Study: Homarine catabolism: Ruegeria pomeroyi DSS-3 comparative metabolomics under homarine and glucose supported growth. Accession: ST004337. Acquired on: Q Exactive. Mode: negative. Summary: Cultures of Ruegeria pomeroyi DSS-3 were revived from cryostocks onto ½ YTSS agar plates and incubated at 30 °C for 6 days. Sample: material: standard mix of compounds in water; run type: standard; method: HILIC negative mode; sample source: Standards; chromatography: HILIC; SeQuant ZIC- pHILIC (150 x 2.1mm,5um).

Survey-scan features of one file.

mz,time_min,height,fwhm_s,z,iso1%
61.0139,17.54,4.9e4,13,-,-
135.0189,17.54,3.7e4,7,-,-
246.9298,17.63,4.7e4,25,-,-
107.0369,17.63,3.8e4,17,-,-
61.0165,17.65,8.8e4,4,-,-
135.0188,17.67,3.6e4,15,-,-
200.0573,17.67,3.5e4,12,-,-
226.8162,17.70,3.8e4,7,-,-
96.9589,17.71,3.2e5,150,-,-
61.0269,17.71,5.9e4,22,-,-
132.9832,17.73,3.2e5,10,-,-
61.0010,17.73,1.9e5,8,-,-
90.0085,17.73,1.2e5,7,-,-
146.0350,17.73,9.4e4,10,-,-
137.0458,17.73,5.2e4,13,-,-
162.0299,17.73,4.7e4,13,-,-
76.0027,17.73,4.2e4,6,-,-
122.0348,17.74,3.4e5,34,-,-
61.0168,17.74,7.5e4,12,-,-
149.0539,17.74,4.9e4,10,-,-
147.0302,17.74,4.1e4,8,-,-
158.0714,17.74,3.7e4,21,-,-
122.9663,17.78,4.1e4,10,-,-
150.9585,17.79,3.7e4,8,-,-
134.0461,17.84,5.3e4,9,-,-
142.9621,17.85,3.6e4,46,-,-
82.0398,17.87,1.7e5,11,-,-
142.0400,17.88,4.7e4,35,-,-
141.0295,17.88,3.7e4,11,-,-
80.9639,17.90,4.1e5,7,-,-
258.9441,17.90,3.7e4,14,-,-
143.0704,17.95,3.6e4,46,-,-
132.9832,17.98,3.4e5,15,-,-
115.0753,17.98,2.1e5,379,-,-
61.0169,17.98,9.8e4,9,-,-
61.0085,17.98,6.0e4,19,-,-
168.0407,17.98,3.8e4,17,-,-
61.0255,18.00,5.6e4,14,-,-
173.9565,18.00,4.2e4,26,-,-
87.0439,18.01,1.8e5,407,-,-
141.0005,18.01,8.1e4,24,-,-
165.0185,18.01,4.7e4,10,-,-
105.9347,18.03,6.7e4,10,-,-
151.0504,18.03,6.5e4,20,-,-
212.8764,18.03,3.5e4,14,-,-
122.0348,18.04,4.2e5,14,-,-
130.0400,18.04,3.8e5,17,-,-
157.0511,18.04,3.8e5,4,-,-
90.0085,18.04,2.3e5,6,-,-
186.0778,18.04,2.1e5,17,-,-
172.0620,18.04,1.5e5,6,-,-
198.0779,18.04,1.5e5,8,-,-
133.0396,18.04,1.5e5,6,-,-
119.0239,18.04,1.4e5,7,-,-
173.0824,18.04,1.3e5,14,-,-
216.0886,18.04,1.3e5,7,-,-
201.0775,18.04,1.1e5,6,-,-
210.0781,18.04,1.0e5,6,-,-
203.0933,18.04,9.4e4,6,-,-
228.0888,18.04,8.2e4,29,-,-
205.0725,18.04,7.7e4,9,-,-
156.0557,18.04,7.6e4,11,-,-
135.0189,18.04,7.0e4,15,-,-
149.0346,18.04,6.7e4,7,-,-
183.0668,18.04,6.7e4,11,-,-
200.0573,18.04,6.3e4,19,-,-
232.0836,18.04,6.0e4,6,-,-
188.0571,18.04,5.8e4,59,-,-
158.0715,18.04,5.5e4,16,-,-
177.0410,18.04,5.1e4,24,-,-
283.6373,18.04,5.1e4,42,-,-
176.0821,18.04,4.2e4,16,-,-
115.0025,18.04,4.2e4,90,-,-
147.0302,18.04,4.1e4,21,-,-
108.0443,18.04,3.7e4,9,-,-
158.0351,18.04,3.7e4,19,-,-
149.0459,18.06,1.6e5,17,-,-
214.0811,18.06,1.4e5,17,-,-
61.0140,18.06,5.7e4,10,-,-
162.0776,18.06,5.7e4,12,-,-
157.0112,18.06,5.3e4,16,-,-
329.0303,18.07,6.7e4,9,-,-
68.0241,18.10,4.8e4,13,-,-
61.0262,18.10,4.6e4,42,-,-
92.0323,18.10,4.3e4,17,-,-
210.0589,18.12,1.5e5,21,-,-
137.0458,18.12,8.2e4,8,-,-
94.0034,18.12,6.6e4,15,-,-
101.0344,18.12,5.6e4,21,-,-
71.0126,18.12,5.4e4,48,-,-
149.0540,18.12,4.5e4,10,-,-
140.9645,18.13,2.2e5,121,-,-
129.0295,18.13,5.6e4,12,-,-
226.8111,18.13,5.1e4,6,-,-
82.9597,18.13,4.6e4,21,-,-
112.0140,18.13,4.6e4,15,-,-
283.6295,18.13,3.7e4,22,-,-
117.0181,18.15,3.5e5,142,-,-
214.0800,18.15,1.3e5,51,-,-
76.9868,18.15,7.6e4,16,-,-
61.0139,18.15,6.5e4,27,-,-
107.0370,18.15,5.4e4,18,-,-
123.9357,18.15,3.6e4,16,-,-
100.0391,18.17,9.1e4,69,-,-
161.0824,18.17,5.4e4,83,-,-
322.9185,18.17,5.2e4,50,-,-
196.0622,18.17,4.7e4,33,-,-
171.1382,18.21,6.9e4,19,-,-
174.9735,18.21,5.7e4,118,-,-
228.0696,18.21,4.7e4,23,-,-
133.0131,18.21,4.0e4,48,-,-
117.0909,18.23,5.0e4,73,-,-
157.0861,18.23,4.0e4,8,-,-
165.0406,18.23,4.0e4,7,-,-
115.0753,18.24,2.1e5,51,-,-
116.0341,18.24,5.2e4,20,-,-
159.0302,18.24,3.8e4,9,-,-
61.0271,18.26,6.0e4,26,-,-
61.0034,18.26,5.6e4,5,-,-
146.0238,18.26,3.9e4,22,-,-
115.0056,18.26,3.8e4,48,-,-
132.9832,18.27,3.7e5,34,-,-
180.9574,18.27,1.3e5,394,-,-
214.0812,18.27,1.2e5,8,-,-
255.1000,18.27,3.8e4,11,-,-
338.8954,18.27,3.8e4,17,-,-
258.9441,18.29,5.2e4,18,-,-
173.9768,18.29,5.0e4,35,-,-
214.9332,18.31,5.9e4,39,-,-
158.0464,18.31,4.5e4,14,-,-
246.9297,18.32,5.2e4,30,-,-
143.0703,18.32,3.6e4,24,-,-
61.0168,18.34,1.0e5,22,-,-
61.0359,18.34,8.5e4,7,-,-
243.1000,18.35,3.8e4,6,-,-
66.0085,18.37,2.3e5,7,-,-
65.9973,18.37,2.1e5,8,-,-
84.0191,18.37,9.6e4,10,-,-
115.0389,18.37,9.1e4,214,-,-
76.9868,18.37,6.9e4,35,-,-
146.0543,18.37,4.6e4,11,-,-
174.0776,18.37,4.0e4,15,-,-
155.0453,18.37,3.5e4,7,-,-
92.0242,18.38,3.6e5,34,-,-
154.0612,18.38,1.1e5,177,-,-
164.0820,18.38,7.6e4,17,-,-
115.0137,18.38,4.6e4,24,-,-
226.8132,18.38,4.4e4,7,-,-
159.0303,18.38,4.2e4,8,-,-
95.0602,18.38,3.8e4,13,-,-
182.0563,18.38,3.8e4,9,-,-
153.0296,18.38,3.7e4,14,-,-
176.0570,18.38,3.6e4,7,-,-
164.0651,18.38,3.6e4,10,-,-
88.0028,18.40,1.6e5,238,-,-
115.0501,18.41,4.2e4,5,-,-
94.0034,18.44,7.3e4,12,-,-
156.0558,18.44,4.4e4,16,-,-
141.0659,18.44,4.1e4,11,-,-
178.0614,18.46,8.1e4,21,-,-
125.0709,18.46,3.5e4,7,-,-
237.1242,18.48,4.9e4,24,-,-
144.9744,18.48,4.3e4,22,-,-
235.1212,18.48,4.2e4,31,-,-
237.0891,18.49,3.9e4,12,-,-
227.2013,18.51,3.8e4,8,-,-
61.0359,18.54,8.6e4,13,-,-
143.0704,18.54,4.3e4,32,-,-
135.0554,18.55,1.1e5,12,-,-
162.0300,18.55,5.6e4,36,-,-
200.0573,18.55,4.0e4,10,-,-
176.0821,18.55,4.0e4,7,-,-
177.0410,18.55,3.7e4,27,-,-
142.0400,18.55,3.7e4,22,-,-
84.0271,18.55,3.6e4,9,-,-
243.0999,18.60,4.5e4,10,-,-
146.0543,18.60,4.4e4,9,-,-
196.0621,18.60,4.0e4,8,-,-
71.0125,18.63,4.6e4,23,-,-
85.0394,18.63,3.9e4,12,-,-
258.9440,18.63,3.7e4,26,-,-
149.0346,18.65,3.7e4,12,-,-
132.9832,18.66,3.7e5,22,-,-
134.9808,18.66,1.2e5,233,-,-
96.9836,18.66,4.4e4,19,-,-
140.9645,18.68,1.9e5,102,-,-
198.9551,18.68,7.5e4,9,-,-
102.0265,18.68,4.5e4,63,-,-
112.0140,18.68,3.9e4,53,-,-
240.9460,18.68,3.8e4,11,-,-
89.0132,18.69,8.4e4,27,-,-
168.0406,18.69,4.7e4,22,-,-
174.0776,18.69,4.5e4,48,-,-
226.8104,18.69,4.0e4,48,-,-
147.0553,18.69,3.6e4,6,-,-
61.0168,18.74,8.3e4,21,-,-
159.0303,18.74,4.5e4,5,-,-
61.0072,18.74,4.5e4,16,-,-
199.0618,18.74,3.8e4,10,-,-
122.0348,18.76,3.2e5,38,-,-
